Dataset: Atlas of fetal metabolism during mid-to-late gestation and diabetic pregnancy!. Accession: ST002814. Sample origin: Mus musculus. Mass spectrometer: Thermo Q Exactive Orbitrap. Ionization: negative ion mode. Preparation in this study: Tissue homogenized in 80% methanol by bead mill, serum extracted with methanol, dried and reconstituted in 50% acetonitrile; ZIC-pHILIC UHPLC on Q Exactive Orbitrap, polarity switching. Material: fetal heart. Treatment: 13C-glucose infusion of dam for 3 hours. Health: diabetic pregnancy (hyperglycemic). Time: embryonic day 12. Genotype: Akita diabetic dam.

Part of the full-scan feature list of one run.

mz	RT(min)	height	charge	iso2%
109.0393	22.70	9.2e4	-	-
83.0236	22.70	6.5e4	-	-
136.0502	22.70	5.0e4	-	-
262.9073	22.70	3.8e4	-	-
305.9934	22.70	3.4e4	-	-
148.0502	22.70	3.3e4	-	-
122.0345	22.70	3.1e4	-	-
134.0345	22.70	3.0e4	-	-
113.0341	22.70	2.9e4	-	-
107.0236	22.70	2.5e4	-	-
166.0604	22.70	2.3e4	-	-
110.0345	22.70	2.2e4	-	-
108.0188	22.70	2.2e4	-	-
288.8859	22.70	2.1e4	-	-
97.0393	22.70	2.0e4	-	-
163.0612	22.70	2.0e4	-	-
95.0236	22.70	1.9e4	-	-
124.0502	22.70	1.9e4	-	-
150.0657	22.70	1.8e4	-	-
82.0284	22.70	1.7e4	-	-
105.0443	22.70	1.6e4	-	-
182.9978	22.70	1.6e4	-	-
394.8485	22.70	1.6e4	-	-
99.0185	22.70	1.5e4	-	-
92.0240	22.70	1.5e4	-	-
411.9571	22.70	1.5e4	-	-
175.0610	22.70	1.4e4	-	-
111.0550	22.70	1.4e4	-	-
120.0552	22.70	1.3e4	-	-
138.0294	22.70	1.3e4	-	-
334.0420	22.70	1.2e4	-	-
115.0498	22.70	1.2e4	-	-
189.0768	22.70	1.1e4	-	-
141.0291	22.70	1.1e4	-	-
149.0454	22.70	1.1e4	-	-
130.0397	22.70	1.0e4	-	-
228.9310	22.76	1.2e5	-	-
143.9141	22.76	3.1e4	-	-
132.0552	22.76	2.4e4	-	-
312.9137	22.76	1.9e4	-	-
162.0660	22.76	8.8e3	-	-
194.9047	22.81	8.1e4	-	-
311.2946	22.81	2.2e4	-	-
167.0524	22.81	1.7e4	-	-
116.9385	22.81	1.4e4	-	-
264.1597	22.81	1.3e4	-	-
283.2119	22.81	1.3e4	-	-
336.8669	22.81	1.2e4	-	-
234.1490	22.81	1.2e4	-	-
195.9048	22.81	1.0e4	-	-
325.1833	22.87	2.4e5	1	-
311.1679	22.87	2.3e5	1	-
106.0396	22.87	1.2e5	-	-
339.1987	22.87	1.1e5	1	-
250.9469	22.87	9.9e4	-	-
254.9184	22.87	8.1e4	-	-
235.1205	22.87	7.7e4	1	-
328.9240	22.87	5.2e4	1	-
292.1912	22.87	3.8e4	1	-
314.8850	22.87	3.1e4	-	-
265.1473	22.87	3.0e4	-	-
354.8775	22.87	2.5e4	-	-
361.2588	22.87	2.1e4	-	-
166.0603	22.87	2.1e4	-	-
276.1959	22.87	1.8e4	-	-
286.0125	22.87	1.8e4	-	-
235.1329	22.87	1.6e4	-	-
207.0109	22.87	1.6e4	-	-
138.0658	22.87	1.3e4	-	-
207.1380	22.87	1.3e4	-	-
288.2536	22.87	8.2e3	-	-
490.8725	22.93	1.2e5	-	-
492.8695	22.93	9.3e4	-	-
297.1522	22.93	8.2e4	1	-
189.1304	22.93	7.5e4	-	-
488.8756	22.93	6.3e4	-	-
494.8666	22.93	3.9e4	-	-
226.1801	22.93	3.5e4	-	-
318.9036	22.93	3.0e4	-	-
221.1536	22.93	2.6e4	-	-
316.9064	22.93	2.5e4	-	-
107.0348	22.93	2.0e4	-	-
376.8592	22.93	1.8e4	-	-
148.9510	22.93	1.8e4	-	-
430.8698	22.93	1.6e4	-	-
428.8722	22.93	1.6e4	-	-
253.1438	22.93	1.4e4	-	-
332.8954	22.93	1.4e4	-	-
248.1649	22.93	1.4e4	-	-
134.9716	22.93	1.3e4	-	-
307.9944	22.93	1.3e4	-	-
447.9947	22.93	1.2e4	-	-
347.9868	22.93	1.2e4	-	-
257.2386	22.93	1.2e4	-	-
547.9536	22.93	9.8e3	-	-
422.0079	22.93	8.1e3	-	-
235.1806	22.98	1.2e5	1	-
172.9566	22.98	1.1e5	-	-
247.1808	22.98	3.0e4	-	-
133.0643	22.98	2.6e4	-	-
308.0566	22.98	2.4e4	-	-
166.0455	22.98	2.2e4	-	-
406.9012	22.98	2.1e4	-	-
160.0754	22.98	2.0e4	-	-
236.1647	22.98	1.8e4	-	-
278.1865	22.98	1.7e4	-	-
329.2871	22.98	1.5e4	-	-
417.9742	22.98	1.5e4	-	-
195.1016	22.98	1.5e4	-	-
272.9211	22.98	1.5e4	-	-
444.1975	22.98	1.3e4	-	-
107.9327	22.98	1.3e4	-	-
173.9563	22.98	1.1e4	-	-
249.1600	22.98	1.1e4	-	-
378.0441	22.98	1.0e4	-	-
123.9006	23.04	4.8e4	-	-
182.9299	23.04	3.5e4	-	-
248.9724	23.04	3.4e4	-	-
105.9345	23.04	3.3e4	-	-
334.8953	23.04	2.7e4	-	-
336.3262	23.04	2.7e4	-	-
158.9103	23.04	2.0e4	-	-
160.9101	23.04	1.7e4	-	-
125.8987	23.04	1.4e4	-	-
176.8422	23.04	1.3e4	-	-
219.1387	23.04	1.2e4	-	-
154.9459	23.04	1.2e4	-	-
240.8699	23.04	1.0e4	-	-
167.0811	23.04	9.0e3	-	-
114.9347	23.09	8.2e4	-	-
294.9026	23.09	4.3e4	-	-
116.9329	23.09	3.4e4	-	-
167.1176	23.09	3.0e4	-	-
163.1113	23.09	2.8e4	-	-
233.1900	23.09	1.6e4	-	-
123.0437	23.09	1.1e4	-	-
400.8659	23.09	1.1e4	-	-
219.1634	23.09	9.4e3	-	-
219.2087	23.09	9.3e3	-	-
184.9367	23.14	5.4e4	-	-
183.0280	23.14	4.9e4	-	-
183.0801	23.14	1.4e4	-	-
121.0644	23.14	1.1e4	-	-
330.8939	23.14	8.8e3	-	-
120.0440	23.20	3.0e4	-	-
184.9510	23.20	2.5e4	-	-
146.9646	23.20	1.6e4	-	-
193.0968	23.20	1.4e4	-	-
184.9893	23.26	3.0e4	-	-
125.8987	23.26	1.3e4	-	-
101.9794	23.26	1.3e4	-	-
126.9035	23.26	1.1e4	-	-
290.9014	23.32	1.8e4	-	-
182.9549	23.38	7.7e4	-	-
184.9324	23.38	3.4e4	-	-
224.9294	23.38	3.1e4	-	-
124.0059	23.38	1.2e4	-	-
94.9689	23.38	1.1e4	-	-
182.9376	23.44	8.8e4	-	-
182.8963	23.44	4.7e4	-	-
186.9322	23.44	2.9e4	-	-
166.0783	23.44	2.2e4	-	-
223.0274	23.50	9.9e3	-	-
343.0624	23.50	8.3e3	-	-
114.9348	23.56	6.3e4	-	-
146.9858	23.56	8.8e3	-	-
184.9368	23.62	7.2e4	-	-
138.9425	23.62	1.1e4	-	-
172.1409	23.62	1.0e4	-	-
94.9892	23.62	8.4e3	-	-
224.9982	23.62	8.0e3	-	-
200.9107	23.68	9.4e3	-	-
373.9803	23.74	1.3e4	-	-
184.9946	23.74	9.5e3	-	-
251.0311	23.74	8.7e3	-	-
182.9966	23.80	3.2e4	-	-
162.8920	23.80	9.5e3	-	-
505.1490	23.80	9.2e3	-	-
166.0370	23.80	8.1e3	-	-
183.0292	23.86	6.1e4	-	-
185.0260	23.86	2.1e4	-	-
141.9363	23.86	1.2e4	-	-
226.9249	23.86	1.1e4	-	-
135.9608	23.86	9.0e3	-	-
72.9916	23.86	8.2e3	-	-
167.0524	23.91	2.3e4	-	-
320.8944	23.91	1.3e4	-	-
136.9408	23.91	1.1e4	-	-
275.0916	23.91	9.0e3	-	-
139.9366	23.98	4.7e4	-	-
396.0244	23.98	3.5e4	-	-
166.0470	23.98	1.8e4	-	-
186.5168	23.98	1.3e4	-	-
219.9389	23.98	9.1e3	-	-
182.9873	24.03	9.0e4	-	-
166.0647	24.03	1.7e4	-	-
135.9260	24.03	9.2e3	-	-
276.9309	24.10	1.7e4	-	-
109.9404	24.10	1.5e4	-	-
219.1389	24.10	9.4e3	-	-
